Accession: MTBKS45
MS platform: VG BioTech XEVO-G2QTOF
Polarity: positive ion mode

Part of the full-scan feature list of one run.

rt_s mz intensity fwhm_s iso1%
262 331.119 1.1e3 3 35
264 141.960 8.7e2 6 -
267 164.072 1.1e3 2 -
267 182.083 2.7e3 3 14
268 335.162 8.7e2 2 -
275 647.126 1.9e3 5 -
278 209.154 1.3e3 3 -
280 575.175 1.3e3 2 41
281 128.951 8.7e2 4 -
287 182.082 1.5e3 2 -
288 647.126 9.5e2 1 31
295 482.236 8.9e2 1 -
295 649.289 3.0e3 2 37
295 241.619 1.7e3 2 29
295 526.220 2.0e3 3 36
296 369.119 1.0e4 3 18
296 351.108 2.2e3 3 -
296 592.182 1.0e3 3 34
296 207.066 4.7e3 3 -
298 209.155 9.4e2 2 -
298 370.125 9.7e2 1 -
300 141.960 1.1e3 2 -
302 439.199 8.9e2 2 -
302 439.195 1.0e3 2 16
302 191.144 2.1e3 3 17
302 116.071 1.0e3 7 -
306 602.272 9.9e2 2 -
306 336.599 1.1e3 2 -
306 315.107 9.3e2 2 -
307 619.278 2.5e4 3 41
307 328.097 9.7e2 2 37
307 314.603 8.7e2 3 -
307 575.287 3.0e3 2 40
307 635.273 1.7e3 3 34
307 573.272 3.7e3 3 38
307 621.284 2.8e3 2 -
307 601.267 2.1e3 2 -
307 452.220 8.6e2 3 -
307 287.139 8.8e2 2 -
308 635.270 1.0e3 1 -
309 342.263 1.1e3 1 36
310 342.266 1.1e3 2 37
311 325.108 1.9e3 3 -
311 355.118 1.1e3 2 22
317 207.066 9.2e2 7 -
321 191.144 1.3e3 3 -
328 161.097 9.6e2 2 18
329 525.199 1.0e3 2 53
329 543.209 8.8e2 2 -
329 191.144 2.0e3 3 23
333 182.986 9.7e2 17 -
335 649.285 9.5e2 2 -
337 128.952 9.3e2 9 -
343 158.962 4.7e3 210 -
345 130.967 1.6e3 67 -
351 615.244 1.1e3 3 -
373 128.951 9.1e2 21 -
376 182.986 9.3e2 9 -
377 226.180 1.1e3 2 -
380 186.957 1.9e3 121 -
383 116.072 9.9e2 2 -
391 89.507 1.1e3 1 -
399 227.127 1.0e3 3 15
418 184.986 8.7e2 6 -
418 89.507 1.0e3 4 -
418 181.123 1.0e3 3 -
424 228.196 1.3e3 7 -
424 90.506 9.0e2 4 -
426 90.507 8.6e2 3 -
429 181.123 2.0e3 5 -
442 90.506 9.2e2 1 -
442 184.986 1.0e3 15 -
442 111.520 9.1e2 1 -
450 90.507 9.8e2 4 -
458 90.506 8.9e2 1 -
459 116.071 9.8e2 4 -
463 245.079 1.2e3 6 23
464 149.024 5.3e3 6 -
464 177.055 4.7e3 6 -
467 490.293 2.2e3 6 -
478 490.293 2.2e3 6 -
478 116.071 1.0e3 5 -
478 90.506 1.2e3 5 -
489 184.986 1.1e3 7 -
490 89.507 8.9e2 1 -
495 110.021 2.8e3 184 -
505 325.238 2.4e3 5 -
505 233.191 1.6e3 5 -
510 90.507 1.3e3 3 -
512 90.505 1.4e3 1 -
516 364.322 2.0e3 4 -
516 90.507 1.4e3 5 -
516 367.151 1.5e3 3 -
517 353.270 2.6e3 5 26
517 116.071 8.8e2 4 -
517 325.239 1.6e3 4 -
518 233.192 1.0e3 4 -
518 261.224 8.7e2 4 22
519 367.152 1.2e3 2 -
522 476.279 1.3e3 5 -
525 519.329 2.0e3 4 -
525 518.325 6.4e3 5 -
530 353.270 3.2e3 5 24
530 112.520 8.8e2 4 -
532 367.152 1.1e3 5 -
533 90.506 1.1e3 3 -
535 477.280 1.8e3 2 20
535 476.278 6.7e3 4 28
537 287.627 1.4e3 5 -
537 286.626 1.5e3 3 -
537 518.325 4.0e4 4 32
537 452.242 1.4e3 4 20
537 412.210 1.1e3 3 -
537 520.331 2.8e3 4 -
539 492.273 2.0e3 5 19
547 112.519 9.0e2 2 15
551 184.987 1.6e3 25 -
556 91.505 9.3e2 1 -
558 90.504 9.3e2 1 -
558 423.275 2.6e3 4 -
562 478.293 2.4e3 4 19
563 521.344 1.9e3 3 -
564 520.341 6.0e3 4 -
564 200.202 4.0e3 4 -
566 113.018 9.8e2 6 -
566 521.345 9.8e2 1 26
569 90.509 1.2e3 1 -
570 353.272 9.2e2 1 -
570 116.072 8.6e2 5 -
571 90.507 1.8e3 5 -
572 186.982 9.5e2 5 -
574 478.293 8.2e3 4 -
575 479.297 2.3e3 4 -
575 112.520 1.0e3 5 -
577 520.340 3.3e4 4 32
577 287.633 1.0e3 3 -
577 452.241 1.7e3 4 -
577 288.634 1.7e3 3 30
577 412.210 1.2e3 3 -
577 522.347 2.2e3 3 -
580 91.505 9.2e2 1 -
581 353.269 9.3e2 3 32
587 91.505 9.9e2 0 -
591 234.196 1.1e3 2 -
592 233.192 5.8e3 3 -
592 353.199 1.6e3 3 37
592 325.239 7.0e3 3 22
592 307.229 2.2e3 3 28
592 215.181 2.9e3 3 -
592 381.159 8.8e2 3 -
594 496.341 3.6e3 4 -
595 186.982 9.2e2 2 -
602 233.191 9.7e2 2 -
602 325.238 1.2e3 3 -
604 90.507 2.0e3 6 -
605 276.122 1.2e3 1 -
605 186.981 9.3e2 6 -
606 454.291 3.6e4 3 24
606 436.281 3.3e3 2 27
606 313.274 1.2e3 2 -
606 276.125 9.8e2 1 -
607 949.619 8.9e2 2 65
607 314.030 8.7e2 3 -
607 297.648 1.5e3 3 -
608 496.338 1.1e5 3 29
608 991.670 3.0e3 2 50
608 524.299 3.0e3 2 59
608 298.145 2.2e3 3 20
608 297.147 4.9e3 3 -
608 240.100 1.3e3 3 -
608 296.147 1.8e3 2 26
608 771.967 9.6e2 1 -
608 992.683 8.9e2 1 -
609 277.180 9.6e2 1 -
609 186.982 9.3e2 2 16
612 112.519 1.2e3 4 -
612 186.983 9.5e2 1 -
613 129.055 3.4e3 2 -
613 185.118 2.1e3 2 -
613 281.172 2.4e3 2 17
613 259.191 2.5e3 2 20
613 101.061 9.0e2 2 -
614 111.045 1.6e3 2 -
617 480.308 1.1e3 3 45
618 522.355 3.2e3 3 30
622 91.504 9.9e2 7 -
622 90.501 9.8e2 2 -
625 149.024 5.2e3 3 11
625 279.160 9.3e2 2 -
626 335.258 1.0e3 4 36
627 223.989 1.0e3 7 -
631 116.071 1.1e3 30 -
632 90.506 2.5e3 14 -
632 141.984 1.1e3 5 -
633 307.120 1.0e3 2 22
633 251.201 1.7e3 2 25
634 113.017 1.4e3 9 -
634 112.519 1.3e3 9 -
634 90.500 8.6e2 1 -
635 111.522 2.1e3 29 -
